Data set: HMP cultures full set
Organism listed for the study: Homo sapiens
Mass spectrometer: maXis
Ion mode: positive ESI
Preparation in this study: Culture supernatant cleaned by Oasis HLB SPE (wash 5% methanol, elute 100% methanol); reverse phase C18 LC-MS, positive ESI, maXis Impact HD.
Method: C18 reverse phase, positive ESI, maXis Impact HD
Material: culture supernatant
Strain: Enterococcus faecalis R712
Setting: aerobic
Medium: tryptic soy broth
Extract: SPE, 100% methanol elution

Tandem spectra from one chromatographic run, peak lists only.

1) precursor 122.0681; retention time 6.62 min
**MAIN PEAKS [above 25% of base peak]** 105.044
**OTHER PEAKS [below 25%]** 79.035, 96.023, 103.026, 105.005, 122.068

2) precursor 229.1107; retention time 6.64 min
**MAIN PEAKS [above 25% of base peak]** 229.109
**OTHER PEAKS [below 25%]** 76.911, 86.070, 119.938, 160.003, 163.926, 165.927, 173.941, 181.053, 186.916, 197.090, 211.066, 218.031, 224.912

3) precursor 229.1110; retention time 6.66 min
**MAIN PEAKS [above 25% of base peak]** 229.112
**OTHER PEAKS [below 25%]** 90.954, 114.068, 143.968, 147.090, 163.934, 164.876, 181.062, 182.062, 183.112

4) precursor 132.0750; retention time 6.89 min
**MAIN PEAKS [above 25% of base peak]** 86.074, 132.077
**OTHER PEAKS [below 25%]** 87.077, 87.987, 103.028, 105.991, 114.995, 115.061, 115.941, 116.008, 116.046

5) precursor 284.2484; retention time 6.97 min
**MAIN PEAKS [above 25% of base peak]** 284.249
**OTHER PEAKS [below 25%]** 83.031, 116.045, 155.972, 158.930, 162.874, 171.154, 180.043, 190.845, 211.114, 228.846, 233.862, 238.880, 239.845, 259.864, 265.236, 282.230

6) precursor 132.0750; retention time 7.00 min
**MAIN PEAKS [above 25% of base peak]** 86.075
**OTHER PEAKS [below 25%]** 87.079, 97.988, 110.889, 123.936, 132.077

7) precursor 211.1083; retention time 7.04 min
**MAIN PEAKS [above 25% of base peak]** 211.110
**OTHER PEAKS [below 25%]** 86.075, 110.035, 114.068, 127.060, 139.051, 154.041, 185.085

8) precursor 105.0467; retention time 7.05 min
**MAIN PEAKS [above 25% of base peak]** 105.047
**OTHER PEAKS [below 25%]** 79.031, 103.040

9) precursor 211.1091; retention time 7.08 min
**MAIN PEAKS [above 25% of base peak]** 211.108
**OTHER PEAKS [below 25%]** 86.074, 98.033, 110.049, 114.070, 154.046, 155.124, 170.884, 171.154, 183.117, 192.071

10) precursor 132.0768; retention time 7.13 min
**MAIN PEAKS [above 25% of base peak]** 86.076, 132.075
**OTHER PEAKS [below 25%]** 87.079, 92.882, 97.981, 110.931, 115.945

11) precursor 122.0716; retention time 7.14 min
**MAIN PEAKS [above 25% of base peak]** 105.047
**OTHER PEAKS [below 25%]** 79.020, 79.034, 104.027, 106.049, 122.073

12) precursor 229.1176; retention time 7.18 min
**MAIN PEAKS [above 25% of base peak]** 229.120
**OTHER PEAKS [below 25%]** 86.078, 97.078, 113.020, 137.958, 163.059, 176.087, 181.067, 183.118, 184.855, 201.088

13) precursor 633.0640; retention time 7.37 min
**MAIN PEAKS [above 25% of base peak]** 633.061
**OTHER PEAKS [below 25%]** 80.927, 169.024, 223.026, 225.008, 225.028, 268.941, 285.968, 297.040, 299.030, 301.020, 356.019, 357.016, 372.053, 373.043, 374.050, 431.024, 447.048

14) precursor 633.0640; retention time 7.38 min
**MAIN PEAKS [above 25% of base peak]** 633.066
**OTHER PEAKS [below 25%]** 159.969, 167.020, 223.029, 224.042, 225.006, 227.014, 284.005, 286.969, 299.023, 300.021, 355.011, 356.022, 357.019, 358.015, 373.044, 374.049, 431.035

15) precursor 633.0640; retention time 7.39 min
**MAIN PEAKS [above 25% of base peak]** 633.066
**OTHER PEAKS [below 25%]** 80.929, 115.015, 122.080, 167.022, 221.106, 226.021, 226.990, 249.095, 284.761, 291.175, 356.014, 366.296, 373.062, 374.046, 446.655, 464.352, 631.306

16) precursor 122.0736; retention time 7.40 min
**MAIN PEAKS [above 25% of base peak]** 105.049, 122.076
**OTHER PEAKS [below 25%]** 106.053

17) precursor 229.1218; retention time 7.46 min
**MAIN PEAKS [above 25% of base peak]** 229.121
**OTHER PEAKS [below 25%]** 86.074, 95.064, 110.049, 116.929, 119.956, 125.048, 147.048, 150.926, 158.055, 163.064, 173.950, 175.945, 181.946, 183.123, 184.120, 189.079, 225.099

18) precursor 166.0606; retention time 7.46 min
**MAIN PEAKS [above 25% of base peak]** 120.059, 166.060
**OTHER PEAKS [below 25%]** 103.030, 107.029, 121.063, 131.028

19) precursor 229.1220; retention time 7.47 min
**MAIN PEAKS [above 25% of base peak]** 229.122
**OTHER PEAKS [below 25%]** 84.060, 86.078, 109.080, 111.053, 124.058, 132.936, 133.074, 175.107, 181.069, 183.081, 183.121, 184.126, 185.080, 185.863, 189.087, 190.874, 215.063

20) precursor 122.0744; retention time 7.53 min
**MAIN PEAKS [above 25% of base peak]** 105.049, 122.075
**OTHER PEAKS [below 25%]** 98.922, 100.989, 106.055, 115.029

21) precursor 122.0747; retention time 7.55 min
**MAIN PEAKS [above 25% of base peak]** 105.049
**OTHER PEAKS [below 25%]** 104.041, 106.053, 122.072

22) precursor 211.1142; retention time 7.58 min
**MAIN PEAKS [above 25% of base peak]** 211.116
**OTHER PEAKS [below 25%]** 113.008, 114.061, 148.087, 154.052, 183.120, 193.137

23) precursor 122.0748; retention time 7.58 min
**MAIN PEAKS [above 25% of base peak]** 105.050, 122.077
**OTHER PEAKS [below 25%]** 79.036, 103.034, 106.047

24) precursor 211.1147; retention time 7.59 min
**MAIN PEAKS [above 25% of base peak]** 86.076, 211.114
**OTHER PEAKS [below 25%]** 83.068, 98.039, 114.064, 125.060, 152.022, 154.048, 155.952, 183.120, 184.119

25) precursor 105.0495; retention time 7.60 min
**MAIN PEAKS [above 25% of base peak]** 105.050
**OTHER PEAKS [below 25%]** 79.036, 103.033

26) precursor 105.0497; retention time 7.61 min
**MAIN PEAKS [above 25% of base peak]** 105.050
**OTHER PEAKS [below 25%]** 95.030, 103.036

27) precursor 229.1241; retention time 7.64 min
**MAIN PEAKS [above 25% of base peak]** 229.125
**OTHER PEAKS [below 25%]** 81.051, 86.080, 105.047, 109.082, 130.071, 132.083, 153.039, 161.919, 169.057, 181.069, 183.131, 189.089, 196.067, 212.088

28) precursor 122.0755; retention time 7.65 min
**MAIN PEAKS [above 25% of base peak]** 105.050, 122.074
**OTHER PEAKS [below 25%]** 103.036, 106.055, 106.938

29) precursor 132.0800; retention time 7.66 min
**MAIN PEAKS [above 25% of base peak]** 86.078
**OTHER PEAKS [below 25%]** 96.990, 99.492, 108.499, 109.488

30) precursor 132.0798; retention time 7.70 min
**MAIN PEAKS [above 25% of base peak]** 86.078, 132.080
**OTHER PEAKS [below 25%]** 87.078, 87.987, 88.986, 99.996, 102.102, 104.934, 126.945
